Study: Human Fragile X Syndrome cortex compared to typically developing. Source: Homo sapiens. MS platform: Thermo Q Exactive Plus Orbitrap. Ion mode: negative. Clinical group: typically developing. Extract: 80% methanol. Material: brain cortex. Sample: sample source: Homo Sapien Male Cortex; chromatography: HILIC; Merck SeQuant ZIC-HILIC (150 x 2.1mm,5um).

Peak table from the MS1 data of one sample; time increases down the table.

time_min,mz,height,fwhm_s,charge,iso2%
12.88,122.035,7.2e4,7,-,-
12.88,131.034,6.7e4,13,-,-
12.88,136.051,6.6e4,4,-,-
12.88,122.966,6.2e4,23,-,-
12.88,157.051,4.6e4,4,-,-
12.88,89.020,4.1e4,15,-,-
12.88,133.051,4.0e4,6,-,-
12.88,188.939,3.5e4,20,-,-
12.88,158.943,3.2e4,17,-,-
12.91,204.913,3.9e4,15,-,-
12.91,313.931,3.5e4,25,-,-
12.91,314.886,2.9e4,12,-,-
12.93,180.957,8.2e4,22,-,-
12.93,162.959,5.5e4,9,-,-
12.93,224.916,3.0e4,12,-,-
12.95,153.066,5.7e4,25,-,-
12.95,194.939,4.3e4,29,-,-
12.95,89.020,3.4e4,7,-,-
12.95,246.930,3.3e4,15,-,-
12.98,235.953,3.6e4,28,-,-
12.98,132.867,3.1e4,16,-,-
12.98,100.039,2.8e4,45,-,-
13.00,143.107,2.3e5,9,-,-
13.00,228.932,3.3e4,17,-,-
13.05,96.976,9.6e4,191,-,-
13.05,341.192,5.3e4,18,1,-
13.05,173.117,4.5e4,35,-,-
13.05,173.095,3.2e4,6,-,-
13.07,174.961,4.1e4,55,-,-
13.07,315.046,4.0e4,33,-,-
13.10,155.946,1.3e5,76,-,-
13.10,89.020,3.8e4,10,-,-
13.12,121.028,2.9e5,60,-,-
13.12,143.107,2.5e5,7,-,-
13.12,83.024,2.4e5,6,-,-
13.12,132.056,1.9e5,15,-,-
13.12,145.051,1.8e5,6,-,-
13.12,148.051,1.4e5,6,-,-
13.12,91.029,1.3e5,7,-,-
13.12,122.035,1.2e5,6,-,-
13.12,136.051,1.2e5,6,-,-
13.12,163.061,1.1e5,9,-,-
13.12,92.024,1.0e5,6,-,-
13.12,134.035,9.4e4,7,-,-
13.12,118.040,9.0e4,6,-,-
13.12,150.066,7.2e4,9,-,-
13.12,107.024,7.0e4,6,-,-
13.12,82.040,6.4e4,12,-,-
13.12,81.044,5.9e4,7,-,-
13.12,95.024,5.6e4,6,-,-
13.12,301.051,5.4e4,36,-,-
13.12,110.035,5.4e4,6,-,-
13.12,137.035,5.3e4,17,-,-
13.12,177.077,5.0e4,6,-,-
13.12,94.029,4.5e4,67,-,-
13.12,173.096,4.0e4,4,-,-
13.12,99.019,3.9e4,6,-,-
13.12,149.046,3.3e4,9,-,-
13.12,131.070,3.1e4,20,-,-
13.12,149.060,2.9e4,45,-,-
13.12,135.029,2.9e4,38,-,-
13.15,173.957,2.4e5,95,-,-
13.15,114.055,2.2e5,6,-,-
13.15,129.091,1.8e5,6,-,-
13.15,123.044,1.7e5,226,-,-
13.15,154.061,1.5e5,35,-,-
13.15,253.077,9.9e4,32,1,19
13.15,121.051,8.2e4,9,-,-
13.15,233.924,6.4e4,62,-,-
13.15,130.040,6.4e4,13,-,-
13.15,126.055,3.7e4,35,-,-
13.15,96.984,3.5e4,33,-,-
13.17,391.168,6.4e4,20,1,-
13.17,162.957,5.1e4,33,-,-
13.17,175.108,3.0e4,25,-,-
13.18,384.193,3.9e4,21,-,-
13.20,156.077,2.7e5,23,-,-
13.20,74.989,3.1e4,90,-,-
13.20,521.328,1.1e5,14,-,-
13.22,174.954,1.7e5,76,-,-
13.22,174.101,1.1e5,25,-,-
13.22,391.180,9.4e4,21,-,-
13.22,229.062,5.7e4,25,-,-
13.22,118.050,5.1e4,61,-,-
13.22,385.173,4.1e4,19,-,-
13.22,258.082,4.0e4,20,-,-
13.24,565.294,4.6e4,16,1,-
13.25,489.159,3.3e4,17,1,-
13.27,109.040,3.2e5,9,-,-
13.27,145.051,2.1e5,7,-,-
13.27,83.024,1.7e5,9,-,-
13.27,131.035,1.3e5,7,-,-
13.27,108.019,1.0e5,9,-,-
13.27,81.044,6.4e4,10,-,-
13.27,271.082,5.0e4,23,-,-
13.27,543.296,4.1e4,16,1,25
13.27,347.070,3.9e4,19,-,-
13.27,127.050,3.4e4,23,-,-
13.27,113.034,3.1e4,17,-,-
13.27,132.079,2.9e4,20,-,-
13.29,121.028,3.0e5,22,-,-
13.29,143.107,2.6e5,10,-,-
13.29,213.084,1.5e5,26,-,-
13.29,347.216,1.4e5,16,-,-
13.29,293.063,1.3e5,27,-,-
13.29,94.992,1.2e5,68,-,-
13.32,90.026,2.2e5,29,-,-
13.32,121.040,1.3e5,73,-,-
13.32,120.056,9.9e4,9,-,-
13.32,171.066,9.1e4,17,-,-
13.32,211.060,6.5e4,23,-,-
13.32,123.055,6.4e4,10,-,-
13.32,196.057,6.3e4,26,-,-
13.32,110.035,4.9e4,10,-,-
13.32,145.061,3.5e4,23,-,-
13.32,113.023,3.3e4,83,-,-
13.32,97.039,3.3e4,13,-,-
13.34,129.091,1.7e5,12,-,-
13.34,234.921,4.5e4,64,-,-
13.34,206.163,2.8e4,48,-,-
13.36,235.079,1.4e5,32,1,-
13.36,259.161,3.6e4,22,-,-
13.36,155.107,3.0e4,20,-,-
13.36,343.064,2.9e4,28,-,-
13.39,96.976,9.3e4,45,-,-
13.41,96.968,2.9e5,7,-,-
13.44,143.107,2.4e5,6,-,-
13.44,133.051,4.5e4,13,-,-
13.44,162.066,3.9e4,12,-,-
13.44,315.033,3.5e4,33,-,-
13.49,89.020,3.4e4,7,-,-
13.49,112.039,3.0e4,29,-,-
13.51,143.107,2.3e5,6,-,-
13.53,96.968,3.1e5,13,-,-
13.53,129.018,3.8e4,66,-,-
13.56,107.035,2.6e5,15,-,-
13.56,132.056,1.9e5,12,-,-
13.56,145.051,1.0e5,7,-,-
13.56,131.035,1.0e5,6,-,-
13.56,157.051,8.6e4,6,-,-
13.56,163.061,7.4e4,13,-,-
13.56,130.040,6.9e4,6,-,-
13.56,92.024,5.6e4,13,-,-
13.56,186.078,5.2e4,4,-,-
13.56,147.067,4.7e4,4,-,-
13.56,149.046,3.4e4,7,-,-
13.56,160.051,3.0e4,16,-,-
13.58,166.053,3.0e5,9,-,-
13.58,74.992,1.8e5,9,-,-
13.58,116.927,1.5e5,32,-,-
13.58,124.051,3.1e4,12,-,-
13.61,292.892,7.7e4,132,-,-
13.63,121.028,2.9e5,15,-,-
13.63,90.970,1.4e5,49,-,-
13.63,313.931,5.2e4,93,-,-
13.66,435.045,3.8e4,19,1,-
13.66,115.002,3.2e4,69,-,-
13.68,208.934,8.2e4,126,-,-
13.68,224.916,3.6e4,60,-,-
13.70,235.953,3.7e4,83,-,-
13.73,129.091,1.6e5,23,-,-
13.73,140.965,1.1e5,32,-,-
13.73,310.902,4.9e4,55,-,-
13.75,95.024,3.9e4,12,-,-
13.78,143.107,2.4e5,15,-,-
13.78,187.119,4.9e4,22,-,-
13.80,158.943,4.1e4,104,-,-
13.80,147.067,2.9e4,7,-,-
13.83,83.024,9.9e4,13,-,-
13.83,145.051,8.6e4,6,-,-
13.83,122.035,7.8e4,9,-,-
13.83,148.051,7.7e4,13,-,-
13.83,122.966,7.1e4,32,-,-
13.83,136.051,7.0e4,9,-,-
13.83,92.024,6.3e4,15,-,-
13.83,134.035,5.2e4,10,-,-
13.83,133.051,5.0e4,18,-,-
13.83,137.035,4.2e4,16,-,-
13.83,131.035,4.1e4,7,-,-
13.83,105.045,4.0e4,19,-,-
13.83,110.035,3.5e4,12,-,-
13.83,162.066,3.5e4,16,-,-
13.83,216.922,3.0e4,29,-,-
13.83,187.062,2.9e4,7,-,-
13.85,90.970,1.5e5,10,-,-
13.87,166.053,3.2e5,9,-,-
13.87,303.204,2.9e4,46,-,-
13.90,107.024,3.6e4,15,-,-
13.92,112.936,1.5e5,12,-,-
13.92,189.077,2.9e4,15,-,-
13.95,74.992,2.0e5,6,-,-
14.00,136.051,3.7e4,9,-,-
14.05,139.006,2.9e4,67,-,-
14.07,210.931,3.9e4,92,-,-
14.12,114.055,2.1e5,15,-,-
14.12,286.912,3.9e4,57,-,-
14.12,198.923,3.7e4,96,-,-
14.17,143.107,2.4e5,28,-,-
14.17,122.032,2.9e4,104,-,-
14.19,116.927,2.7e5,16,-,-
14.19,132.056,1.4e5,7,-,-
14.19,157.051,5.1e4,12,-,-
14.19,124.050,3.4e4,7,-,-
14.22,96.968,2.3e5,69,-,-
14.22,89.020,4.1e4,7,-,-
14.26,107.035,2.1e5,9,-,-
14.26,90.970,1.6e5,20,-,-
14.26,105.045,3.7e4,7,-,-
14.31,114.055,1.9e5,22,-,-
14.34,131.034,4.1e4,10,-,-
14.44,143.107,2.3e5,9,-,-
14.44,78.958,2.2e5,7,-,-
14.44,140.965,1.2e5,32,1,-
14.44,89.020,2.9e4,9,-,-
14.46,107.035,2.1e5,10,-,-
14.46,83.024,1.2e5,6,-,-
14.46,132.056,1.1e5,9,-,-
14.46,145.050,9.9e4,6,-,-
14.46,148.051,8.5e4,6,-,-
14.46,122.035,8.1e4,6,-,-
14.46,136.051,7.4e4,4,-,-
14.46,92.024,5.4e4,6,-,-
14.46,131.035,4.9e4,6,-,-
14.46,150.066,4.8e4,7,-,-
14.46,121.051,4.4e4,9,-,-
14.46,138.940,3.0e4,41,-,-
14.51,254.982,1.6e5,21,-,-
14.51,173.117,3.6e4,13,-,-
14.53,105.045,3.7e4,18,-,-
14.61,143.107,2.1e5,6,-,-
14.61,78.958,1.8e5,9,-,-
14.63,121.028,2.6e5,34,-,-
14.63,129.091,1.5e5,41,-,-
14.63,132.056,1.2e5,9,-,-
14.63,145.051,9.7e4,13,-,-
14.63,134.035,7.6e4,6,-,-
14.63,91.029,6.9e4,18,-,-
14.63,133.051,4.6e4,10,-,-
14.63,155.107,2.9e4,41,-,-
14.65,134.972,3.3e4,118,-,-
14.70,90.970,1.6e5,29,-,-
14.70,123.901,8.6e4,69,-,-
14.70,182.955,2.9e4,165,-,-
14.75,89.020,3.3e4,15,-,-
14.78,74.992,2.0e5,25,-,-
14.78,94.992,1.8e5,22,-,-
14.78,78.958,1.7e5,19,-,-
14.78,124.050,3.2e4,7,-,-
14.80,128.034,2.2e5,29,-,-
14.80,129.091,1.6e5,7,-,-
14.80,83.024,8.2e4,7,-,-
14.80,122.035,7.8e4,7,-,-
14.80,148.051,5.9e4,7,-,-
14.80,134.035,5.7e4,7,-,-
14.82,90.970,1.5e5,7,-,-
14.82,145.051,7.8e4,6,-,-
14.82,131.035,6.1e4,10,-,-
14.82,133.051,4.9e4,7,-,-
14.82,157.051,4.6e4,7,-,-
14.82,107.024,3.5e4,6,-,-
14.82,144.056,3.4e4,4,-,-
14.82,162.066,3.4e4,6,-,-
14.82,89.020,2.8e4,9,-,-
14.82,202.073,2.8e4,6,-,-
14.87,143.107,2.1e5,10,-,-
14.87,140.965,1.1e5,26,-,-
14.87,164.115,2.8e4,57,-,-
14.92,125.899,2.8e4,12,-,-
14.95,140.964,1.1e5,7,-,-
14.97,94.992,1.7e5,10,-,-
14.97,89.020,3.5e4,9,-,-
14.97,130.050,2.8e4,54,-,-
15.00,116.071,2.9e5,7,-,-
15.00,143.107,2.3e5,6,-,-
15.00,109.039,1.9e5,9,-,-
15.00,83.024,1.2e5,12,-,-
15.00,131.035,5.6e4,6,-,-
15.02,128.034,2.2e5,26,-,-
15.02,74.992,1.9e5,6,-,-
15.02,173.117,3.0e4,82,-,-
15.02,134.981,2.9e4,57,-,-
15.07,78.958,1.4e5,6,-,-
15.09,132.056,1.8e5,13,-,-
15.09,90.970,1.5e5,28,-,-
15.12,74.992,1.9e5,7,-,-
15.12,90.008,1.3e5,16,-,-
15.14,131.035,1.4e5,7,-,-
15.14,228.089,2.8e4,7,-,-
15.17,107.933,3.2e4,64,-,-
15.17,125.899,3.1e4,16,-,-
15.21,94.992,1.9e5,13,-,-
15.21,138.940,3.1e4,79,-,-
15.24,78.958,1.5e5,13,-,-
15.24,148.043,3.1e4,69,-,-
15.26,116.071,2.9e5,7,-,-
15.26,121.028,2.5e5,6,-,-
15.26,148.051,2.3e5,7,-,-
15.26,122.035,2.3e5,6,-,-
15.26,143.107,2.1e5,6,-,-
15.26,136.051,2.0e5,6,-,-
15.26,91.029,1.9e5,7,-,-
15.26,82.028,1.7e5,7,-,-
15.26,130.040,1.6e5,6,-,-
15.26,92.024,1.5e5,7,-,-
15.26,121.051,1.5e5,7,-,-
15.26,133.051,1.4e5,6,-,-
15.26,171.067,1.3e5,7,-,-
15.26,105.045,1.3e5,6,-,-
15.26,175.062,1.2e5,7,-,-
15.26,149.046,1.0e5,6,-,-
15.26,124.050,9.7e4,7,-,-
15.26,89.025,9.5e4,4,-,-
15.26,107.043,9.3e4,7,-,-
15.26,123.055,8.9e4,7,-,-
15.26,95.024,8.7e4,7,-,-
15.26,162.066,8.7e4,6,-,-
15.26,186.078,8.5e4,7,-,-
15.26,160.051,8.4e4,6,-,-
15.26,93.008,8.1e4,7,-,-
15.26,161.046,7.8e4,6,-,-
15.26,119.024,7.7e4,7,-,-
15.26,172.062,7.6e4,6,-,-
15.26,177.077,7.4e4,6,-,-
15.26,202.073,6.8e4,7,-,-
15.26,173.046,6.4e4,6,-,-
15.26,152.046,6.3e4,4,-,-
15.26,97.039,6.0e4,7,-,-
15.26,146.035,5.6e4,7,-,-
15.26,146.071,5.6e4,7,-,-
15.26,201.078,5.5e4,7,-,-
15.26,116.024,5.3e4,6,-,-
15.26,99.019,5.2e4,7,-,-
15.26,123.019,5.2e4,6,-,-
15.26,135.055,5.0e4,7,-,-
15.26,138.066,4.9e4,7,-,-
15.26,190.073,4.8e4,6,-,-
15.26,151.050,4.7e4,6,-,-
15.26,108.055,4.5e4,6,-,-
15.26,214.073,4.1e4,6,-,-
15.26,147.030,4.1e4,9,-,-
15.26,193.072,3.9e4,7,-,-
15.26,138.030,3.9e4,6,-,-
15.26,140.046,3.6e4,4,-,-
15.26,164.082,3.5e4,6,-,-
15.26,200.057,3.3e4,6,-,-
15.26,89.020,3.3e4,25,-,-
15.29,145.051,2.8e5,7,-,-
15.29,131.035,1.8e5,7,-,-
15.29,121.040,1.7e5,53,-,-
15.29,90.026,1.6e5,51,-,-
15.29,157.051,1.3e5,7,-,-
15.29,108.019,1.3e5,7,-,-
15.29,107.024,1.2e5,6,-,-
15.29,137.035,9.7e4,7,-,-
15.29,110.035,9.5e4,7,-,-
15.29,82.040,7.9e4,10,-,-
15.29,189.077,7.6e4,7,-,-
15.29,125.035,7.4e4,7,-,-
15.29,144.056,7.4e4,6,-,-
15.29,139.050,4.8e4,6,-,-
15.29,228.089,4.7e4,5,-,-
15.29,174.066,3.7e4,10,-,-
15.29,156.056,3.6e4,6,-,-
15.29,114.018,3.2e4,34,-,-
15.29,225.089,3.1e4,6,-,-
15.31,162.960,1.0e5,117,-,-
15.34,74.992,2.0e5,12,-,-
15.36,96.968,1.6e5,20,-,-
15.36,125.899,3.1e4,6,-,-
15.39,121.028,2.6e5,15,-,-
15.41,128.034,1.9e5,13,-,-
15.43,90.970,1.6e5,10,-,-
15.43,121.040,1.3e5,7,-,-
15.46,166.053,3.2e5,4,-,-
15.48,94.992,2.3e5,9,-,-
15.48,74.992,2.0e5,19,-,-
15.51,132.056,2.8e5,10,1,-
15.51,143.107,2.5e5,9,-,-
15.51,83.024,2.4e5,10,-,-
15.51,145.051,2.4e5,7,-,-
15.51,122.035,2.2e5,7,-,-
15.51,136.051,1.6e5,9,-,-
15.51,131.035,1.3e5,9,-,-
15.51,125.035,7.2e4,7,-,-
15.51,133.040,6.5e4,7,-,-
15.51,198.078,5.7e4,4,-,-
15.51,201.078,5.0e4,9,-,-
15.51,146.035,4.7e4,12,-,-
15.51,178.061,4.4e4,7,-,-
15.51,166.061,4.4e4,12,-,-
15.51,164.046,4.3e4,7,-,-
15.51,123.019,4.2e4,7,-,-
15.51,138.030,4.2e4,7,-,-
15.51,216.089,4.2e4,7,-,-
15.51,191.057,4.1e4,7,-,-
15.51,184.062,4.0e4,19,-,-
15.51,138.066,4.0e4,7,-,-
15.51,139.050,4.0e4,12,-,-
15.51,147.030,3.9e4,4,-,-
15.51,134.071,3.8e4,12,-,-
